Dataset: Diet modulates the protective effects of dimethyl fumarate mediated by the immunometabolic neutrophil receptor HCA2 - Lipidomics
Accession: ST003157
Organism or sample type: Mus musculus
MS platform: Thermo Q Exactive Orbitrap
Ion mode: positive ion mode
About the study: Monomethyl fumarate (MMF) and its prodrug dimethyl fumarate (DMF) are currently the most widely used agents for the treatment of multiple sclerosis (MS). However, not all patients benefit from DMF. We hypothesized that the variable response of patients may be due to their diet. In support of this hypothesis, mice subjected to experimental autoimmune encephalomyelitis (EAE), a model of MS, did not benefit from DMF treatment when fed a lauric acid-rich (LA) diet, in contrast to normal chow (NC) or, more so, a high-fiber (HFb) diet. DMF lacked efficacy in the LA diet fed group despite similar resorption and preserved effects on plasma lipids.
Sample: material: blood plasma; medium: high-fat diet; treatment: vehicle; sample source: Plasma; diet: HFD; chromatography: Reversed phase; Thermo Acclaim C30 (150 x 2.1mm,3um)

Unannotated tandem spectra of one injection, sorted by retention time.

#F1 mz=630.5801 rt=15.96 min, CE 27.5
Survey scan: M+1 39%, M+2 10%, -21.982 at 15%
strong (>30%): 630.5809
medium (5-30%): 91.9499 262.2545
weak (<5%): 70.0640 221.9321 280.2640 391.0627 418.9052

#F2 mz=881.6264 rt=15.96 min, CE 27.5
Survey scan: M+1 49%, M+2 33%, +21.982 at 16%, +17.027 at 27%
strong (>30%): 86.0968 91.9484 184.0741 640.6043 764.5959
medium (5-30%): 91.9544 146.9823 216.8237 267.0989 323.0912 420.8079 479.5056 582.5590 789.0154 823.6581

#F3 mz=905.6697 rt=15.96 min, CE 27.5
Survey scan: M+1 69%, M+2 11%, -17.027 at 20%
strong (>30%): 91.9499 184.0739 640.5989 764.5892
medium (5-30%): 86.0967 101.8927 134.8237 185.0770 213.0743 235.2288 239.9587 292.1233 298.1620 898.7467

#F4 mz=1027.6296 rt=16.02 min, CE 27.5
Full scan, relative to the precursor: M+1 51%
strong (>30%): 640.6028 764.5966 823.6700
medium (5-30%): 84.9549 86.0971 91.9535 111.8725 146.9836 228.8583
weak (<5%): 172.8255

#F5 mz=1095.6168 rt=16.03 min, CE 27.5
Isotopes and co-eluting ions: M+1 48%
strong (>30%): 640.6023 764.5963 823.6711
medium (5-30%): 86.0966 91.9533 155.8157 352.9892 621.7311

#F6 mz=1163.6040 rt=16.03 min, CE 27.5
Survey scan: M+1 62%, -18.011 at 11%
strong (>30%): 91.9494 640.6001 764.5975 823.6658
medium (5-30%): 86.0969 124.8906 205.9416 235.2355 700.3322 807.9030

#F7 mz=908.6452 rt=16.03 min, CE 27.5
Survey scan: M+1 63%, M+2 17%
strong (>30%): 86.0968 91.9489 640.6039 764.6012 823.6637
medium (5-30%): 82.0962 91.9550 95.9182 146.9820

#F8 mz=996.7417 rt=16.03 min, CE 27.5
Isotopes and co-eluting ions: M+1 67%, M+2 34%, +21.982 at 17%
strong (>30%): 91.9506 95.0853 219.1761 307.2995 309.2803 327.1504 387.2902 545.6639 676.7899
medium (5-30%): 161.1321 320.9714 547.3474

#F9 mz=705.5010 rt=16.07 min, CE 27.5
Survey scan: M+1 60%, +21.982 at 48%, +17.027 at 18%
strong (>30%): 66.9278 71.0856 84.9779 85.1014 91.9481 91.9541 130.1750 202.1489 242.2639 315.2365 327.0776 393.4455 453.2192 579.3621

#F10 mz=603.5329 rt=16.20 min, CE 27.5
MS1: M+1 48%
strong (>30%): 91.9527 603.5299
medium (5-30%): 55.9816 59.9374 75.1045 78.0666 81.9604 96.9619 217.2110 403.1628 468.0215 468.9645 517.5885

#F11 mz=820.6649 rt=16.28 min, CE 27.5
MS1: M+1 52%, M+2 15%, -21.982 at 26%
strong (>30%): 820.6669
weak (<5%): 91.9500 184.0748 658.6086

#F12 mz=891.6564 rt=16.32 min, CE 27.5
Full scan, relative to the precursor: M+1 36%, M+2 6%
strong (>30%): 86.0968 91.9520 640.6019 764.5947
medium (5-30%): 91.9465 146.9826 212.0718 275.6934 275.7245 609.4844 823.6716

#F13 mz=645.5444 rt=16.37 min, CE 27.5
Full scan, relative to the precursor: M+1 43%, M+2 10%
strong (>30%): 645.5441
weak (<5%): 66.9600 71.0858 85.1014 91.9485 91.9544 178.0427 183.9633 328.9488 363.3397 487.4928 579.4139

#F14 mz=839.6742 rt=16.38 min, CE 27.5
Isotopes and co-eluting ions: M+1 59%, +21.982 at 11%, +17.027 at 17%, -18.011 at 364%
strong (>30%): 91.9498 184.0749 839.6777
medium (5-30%): 91.0718 278.3238 328.7763 520.2668 528.0648 557.4217 744.3821

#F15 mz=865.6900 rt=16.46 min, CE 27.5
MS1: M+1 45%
strong (>30%): 91.9513 184.0741 865.6934
medium (5-30%): 78.9439 84.9209 127.0502 130.0940 319.2249 325.1038 458.6905 580.3560 637.4838 661.9047

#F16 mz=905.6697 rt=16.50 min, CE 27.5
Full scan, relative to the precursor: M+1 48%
strong (>30%): 91.9497 184.0742 654.6154 778.6113
medium (5-30%): 86.0967 118.8550 448.5231 525.1484 795.2344 837.6741 863.7906

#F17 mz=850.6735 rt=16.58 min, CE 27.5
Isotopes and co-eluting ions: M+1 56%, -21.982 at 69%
strong (>30%): 184.0740 850.6783
medium (5-30%): 91.9496
weak (<5%): 62.9475 88.8619 244.7287 409.9213 462.3309

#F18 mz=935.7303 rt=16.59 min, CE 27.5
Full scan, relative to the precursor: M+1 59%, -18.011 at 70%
strong (>30%): 935.7352
medium (5-30%): 71.0400 91.9483 91.9542 196.0064 247.9226 309.2775 335.2203 374.7623 784.0374

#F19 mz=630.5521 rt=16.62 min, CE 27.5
strong (>30%): 264.2694
medium (5-30%): 252.2692 282.2799
weak (<5%): 630.5460

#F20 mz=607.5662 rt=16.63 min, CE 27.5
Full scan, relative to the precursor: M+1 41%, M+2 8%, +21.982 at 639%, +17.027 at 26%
strong (>30%): 69.1032 79.0433 83.0856 91.0864 91.9503 265.2727 267.2848 276.9964 421.8657
medium (5-30%): 67.0753

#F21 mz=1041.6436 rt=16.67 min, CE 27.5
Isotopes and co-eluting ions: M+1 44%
strong (>30%): 654.6180 778.6098 837.6847
medium (5-30%): 86.0968 91.9498 146.9825 298.0898 837.9427 896.0920
weak (<5%): 93.0758 258.9825 410.6503 647.5740 687.4717

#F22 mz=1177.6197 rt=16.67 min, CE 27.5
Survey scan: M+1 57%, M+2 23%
strong (>30%): 91.9500 654.6178 778.6124 837.6824
medium (5-30%): 86.0966 91.9558 727.6664 732.5472 804.9808 841.6154 873.0790 943.9461 1092.4845

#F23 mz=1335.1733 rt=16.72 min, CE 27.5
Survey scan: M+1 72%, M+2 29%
strong (>30%): 644.5967 713.5712
medium (5-30%): 108.0353 113.0806 234.9654 380.2821 654.6149 669.0031 778.6085 1083.6180

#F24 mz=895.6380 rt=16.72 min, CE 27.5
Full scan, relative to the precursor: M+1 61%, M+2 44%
strong (>30%): 654.6171 778.6101
medium (5-30%): 86.0967 91.9517 146.9823 184.0740 251.1874 281.7461 404.2733 448.5091 837.6800
weak (<5%): 105.0882 373.3029

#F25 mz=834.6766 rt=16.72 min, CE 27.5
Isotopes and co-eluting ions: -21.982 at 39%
strong (>30%): 91.9495 184.0744 834.6790
medium (5-30%): 71.0145 81.1175 91.9554 177.1135 231.9433 295.9229 396.7808 580.7962

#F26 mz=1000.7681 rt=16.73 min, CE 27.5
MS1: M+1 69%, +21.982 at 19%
strong (>30%): 85.1010 91.9485 91.9547 284.8982 355.3399 366.4227 566.1646 641.5873

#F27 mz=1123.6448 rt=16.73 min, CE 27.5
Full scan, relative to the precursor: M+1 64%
strong (>30%): 91.9519 654.6192 778.6069 837.6791
medium (5-30%): 86.0968 146.9818 309.2798 610.5368 626.0992 742.5721

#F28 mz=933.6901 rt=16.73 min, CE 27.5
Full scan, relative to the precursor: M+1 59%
strong (>30%): 91.9535 109.9493 139.9649 209.8505 242.0325 699.6906 901.0023

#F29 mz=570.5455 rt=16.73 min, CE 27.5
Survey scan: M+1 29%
strong (>30%): 52.0012 57.0702 81.0701 83.0856 85.1014 91.9531 95.0860 101.8506 109.1020 135.1183 365.0878 376.4126 570.5443

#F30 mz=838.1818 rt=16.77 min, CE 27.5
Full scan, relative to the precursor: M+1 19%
strong (>30%): 86.0968 146.9823 654.6189
medium (5-30%): 655.6204 778.6100 779.6153
weak (<5%): 91.9488 91.9550 614.6240 632.6341

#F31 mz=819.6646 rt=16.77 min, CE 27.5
strong (>30%): 184.0740
medium (5-30%): 185.0777 186.0786
weak (<5%): 86.0968 91.9483 91.9542 187.0819

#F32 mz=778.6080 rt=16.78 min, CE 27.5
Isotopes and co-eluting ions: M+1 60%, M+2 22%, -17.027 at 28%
strong (>30%): 91.9541 654.6207
medium (5-30%): 56.0372 91.9477 146.9824 184.0740 185.1961 373.0234 414.2255 559.2620 598.0969 778.5997

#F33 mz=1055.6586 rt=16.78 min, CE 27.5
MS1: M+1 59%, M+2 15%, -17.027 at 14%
strong (>30%): 91.9514 654.6172 778.6135 837.6860
medium (5-30%): 86.0969 146.9823 385.1535

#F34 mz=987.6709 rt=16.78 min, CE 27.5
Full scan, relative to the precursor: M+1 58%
strong (>30%): 91.9532 654.6168 778.6130
medium (5-30%): 86.0967 146.9818 236.0602 310.8442 379.2661 462.6713 549.9077 651.5638 837.6873 948.9532

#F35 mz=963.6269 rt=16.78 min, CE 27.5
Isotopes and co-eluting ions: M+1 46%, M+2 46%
strong (>30%): 91.9533 654.6182 778.6038
medium (5-30%): 68.9148 73.0795 86.0965 184.0736 277.7771 356.4101 413.0547 604.1331 837.6801 852.6609 926.6763

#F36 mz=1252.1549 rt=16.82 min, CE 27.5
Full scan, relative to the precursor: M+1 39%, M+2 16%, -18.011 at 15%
strong (>30%): 91.9501 644.5977 645.6003 654.6133
medium (5-30%): 133.1256 139.8265 144.9610 273.0604 317.0608 432.3048 629.5530 630.5545 722.7491 741.5948 778.6117 837.6918 909.9834

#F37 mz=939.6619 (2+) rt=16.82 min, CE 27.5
strong (>30%): 149.6282 239.1051 378.9958 539.8362 971.6443

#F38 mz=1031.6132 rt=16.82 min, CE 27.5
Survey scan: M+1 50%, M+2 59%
strong (>30%): 86.0971 91.9521 654.6190 778.6082 837.6767
medium (5-30%): 112.0119 202.1461 208.8044 233.7593 386.3609 536.1030

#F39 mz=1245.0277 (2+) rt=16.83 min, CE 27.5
strong (>30%): 654.6188 778.6110 837.6860
medium (5-30%): 655.6232 779.6196 838.6913 2012.0654
weak (<5%): 390.4278 446.7433 517.2385

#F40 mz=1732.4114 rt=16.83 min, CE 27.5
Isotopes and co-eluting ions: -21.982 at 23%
strong (>30%): 654.6214 778.6041
medium (5-30%): 121.6302 139.4874 146.4992 182.3391 190.9685 192.2188 261.0779 301.5799 330.9186 332.0356 607.6677 837.6924 925.6071 1206.1239

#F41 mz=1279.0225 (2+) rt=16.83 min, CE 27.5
strong (>30%): 654.6168 778.6094 837.6836
medium (5-30%): 247.1816 298.0776 323.5187 341.9485 505.3306 655.6249 779.6187 838.6941

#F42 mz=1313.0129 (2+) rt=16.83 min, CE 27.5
strong (>30%): 654.6173 778.6106 837.6840
medium (5-30%): 192.6822 274.3735 289.7757 380.2206 411.8404 554.7739 655.6238 779.6147 838.6887 1117.0992 1294.7988 1536.2549 2088.6226

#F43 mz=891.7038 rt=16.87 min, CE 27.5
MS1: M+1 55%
strong (>30%): 91.9530 891.7094
medium (5-30%): 106.9667 145.9548 184.0740 384.0328 409.8423 436.7785 483.3760 779.5433

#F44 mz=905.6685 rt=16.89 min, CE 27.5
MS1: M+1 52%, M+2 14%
strong (>30%): 654.6180 778.6114
medium (5-30%): 86.0967 91.9486 146.9823 184.0737 837.6857
weak (<5%): 91.9552

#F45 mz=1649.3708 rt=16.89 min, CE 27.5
strong (>30%): 654.6182 655.6204 778.6131 779.6140 837.6849
medium (5-30%): 146.9819 397.6975 404.9836 524.5269 640.4026 834.6746 835.6801 838.6876 840.2939 870.9568 882.4340
weak (<5%): 154.9776 290.8829

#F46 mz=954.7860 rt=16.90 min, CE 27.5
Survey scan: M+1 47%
strong (>30%): 91.9504
medium (5-30%): 95.0214 164.2024 188.2013 274.2843 369.1315

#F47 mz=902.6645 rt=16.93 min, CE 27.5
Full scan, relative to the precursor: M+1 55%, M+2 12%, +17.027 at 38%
strong (>30%): 91.9503 834.6826
medium (5-30%): 73.6361 74.4080 126.6376 156.6383 184.0730

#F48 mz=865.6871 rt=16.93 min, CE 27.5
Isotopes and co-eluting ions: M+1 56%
strong (>30%): 91.9520 865.6840
medium (5-30%): 107.1366 515.5992

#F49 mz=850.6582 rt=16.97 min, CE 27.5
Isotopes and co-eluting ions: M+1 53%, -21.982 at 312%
strong (>30%): 86.0966 91.9523 146.9826 184.0741 402.2542 588.4873 850.6565
medium (5-30%): 165.9972

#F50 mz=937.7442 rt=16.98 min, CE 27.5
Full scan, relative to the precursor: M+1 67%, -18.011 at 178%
strong (>30%): 937.7565
medium (5-30%): 91.9492 199.0889 321.1214 337.2366 657.5134 807.9611

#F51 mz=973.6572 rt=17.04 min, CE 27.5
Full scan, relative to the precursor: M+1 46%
strong (>30%): 91.9487 654.6180 778.6065 837.6744
medium (5-30%): 69.0555 86.0966 91.9550 105.9373 146.9827 209.9494 267.9486 316.1948 380.9083 481.8295 610.2516

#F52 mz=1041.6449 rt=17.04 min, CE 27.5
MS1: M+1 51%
strong (>30%): 91.9537 654.6233 778.6079 837.6783
medium (5-30%): 86.0962 91.9476 146.9814 155.0788 341.2748 413.9337 588.0946 672.9538 884.0007 949.0957 976.9912

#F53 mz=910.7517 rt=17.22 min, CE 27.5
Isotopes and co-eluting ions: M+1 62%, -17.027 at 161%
strong (>30%): 91.9537 237.7572 306.3149 387.1100 605.7714

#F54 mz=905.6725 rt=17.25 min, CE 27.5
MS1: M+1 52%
strong (>30%): 91.9527 654.6198 778.6115
medium (5-30%): 86.0966 100.8529 146.9827 184.0738 748.7130 837.6763

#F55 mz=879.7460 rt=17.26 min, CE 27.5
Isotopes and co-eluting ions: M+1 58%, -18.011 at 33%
strong (>30%): 91.9504 184.0740
medium (5-30%): 63.9123 81.0704 149.1344 158.9377 278.2462 497.0198 499.6917 584.7894 760.3653

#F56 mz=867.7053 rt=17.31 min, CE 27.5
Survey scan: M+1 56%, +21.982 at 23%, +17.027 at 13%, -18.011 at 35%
strong (>30%): 91.9500 184.0740
medium (5-30%): 87.9708 91.9555 130.8315 188.1219 436.3502 446.4177 481.7917 660.0079 867.7090

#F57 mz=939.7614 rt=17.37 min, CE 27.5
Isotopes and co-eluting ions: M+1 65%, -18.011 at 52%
strong (>30%): 91.9501 939.7679
medium (5-30%): 113.0606 337.1607 339.2510 404.0391 406.8455 657.5067 694.3954

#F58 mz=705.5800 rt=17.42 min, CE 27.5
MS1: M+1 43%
strong (>30%): 91.9534 705.5822
medium (5-30%): 50.9076 267.1019 348.3660 361.2270 513.9744 514.6028 563.0449 641.4034

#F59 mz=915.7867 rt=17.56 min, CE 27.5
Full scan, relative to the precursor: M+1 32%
strong (>30%): 91.9508 95.0861 300.2827 541.3412 651.0148
medium (5-30%): 317.2094

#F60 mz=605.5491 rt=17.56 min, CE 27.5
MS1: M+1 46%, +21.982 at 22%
strong (>30%): 91.9496 605.5450
medium (5-30%): 91.9543 115.1320 116.0528 168.9201 353.1331
